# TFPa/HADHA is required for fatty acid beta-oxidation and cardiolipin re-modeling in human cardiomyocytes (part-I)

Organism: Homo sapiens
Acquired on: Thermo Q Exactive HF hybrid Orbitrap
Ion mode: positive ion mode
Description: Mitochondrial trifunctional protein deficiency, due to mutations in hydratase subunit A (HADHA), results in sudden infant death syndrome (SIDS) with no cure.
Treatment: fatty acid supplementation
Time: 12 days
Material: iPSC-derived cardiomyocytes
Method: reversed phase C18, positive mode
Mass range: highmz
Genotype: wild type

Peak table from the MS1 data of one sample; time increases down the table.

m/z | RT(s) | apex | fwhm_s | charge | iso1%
1388.9809 | 351 | 4.0e4 | 2 | - | -
1224.9638 | 351 | 3.8e4 | 2 | - | -
1202.9830 | 351 | 3.2e4 | 2 | - | -
1606.0311 | 351 | 3.2e4 | 2 | - | -
1593.1101 | 351 | 3.0e4 | 1 | - | -
1863.8400 | 351 | 2.9e4 | 2 | - | -
1898.8467 | 351 | 2.8e4 | 1 | - | -
1632.0465 | 351 | 2.8e4 | 2 | 1 | 95
1946.3261 | 351 | 2.6e4 | 1 | - | -
1328.0831 | 351 | 2.5e4 | 3 | - | -
1578.0022 | 351 | 2.5e4 | 1 | - | -
1468.0821 | 351 | 4.6e4 | 2 | 1 | 79
1536.0314 | 351 | 3.7e4 | 2 | 1 | 116
1560.0262 | 351 | 2.6e4 | 2 | - | -
1470.0188 | 351 | 2.0e5 | 2 | 1 | 101
1276.0544 | 351 | 1.9e5 | 2 | 1 | 87
1538.0479 | 351 | 1.1e5 | 2 | 1 | 95
1386.9741 | 351 | 9.5e4 | 2 | 1 | 84
1446.1024 | 351 | 5.2e4 | 2 | 1 | 93
1865.8251 | 351 | 4.3e4 | 1 | - | -
1442.0155 | 351 | 4.1e4 | 2 | - | -
1527.9769 | 351 | 3.5e4 | 1 | - | -
1530.5876 | 351 | 3.2e4 | 2 | 1 | 150
1364.9907 | 352 | 1.7e5 | 3 | 1 | 87
1517.0729 | 352 | 1.6e5 | 3 | 1 | 138
1566.0992 | 352 | 1.5e5 | 5 | 1 | 115
1254.0713 | 352 | 7.0e4 | 3 | 1 | 89
1412.1433 | 352 | 6.9e4 | 1 | 1 | 80
1858.3417 | 352 | 6.2e4 | 3 | 2 | 141
1584.1197 | 352 | 5.5e4 | 2 | - | -
1471.5683 | 352 | 5.5e4 | 1 | - | -
1856.8421 | 352 | 5.3e4 | 2 | - | -
1461.0769 | 352 | 5.3e4 | 2 | - | -
1437.5535 | 352 | 4.7e4 | 1 | 1 | 66
1823.8373 | 352 | 4.5e4 | 2 | 2 | 139
1834.3373 | 352 | 4.1e4 | 1 | - | -
1448.5514 | 352 | 4.0e4 | 2 | - | -
1482.5555 | 352 | 4.0e4 | 1 | 1 | 116
1822.3333 | 352 | 4.0e4 | 1 | - | -
1459.5499 | 352 | 3.6e4 | 2 | - | -
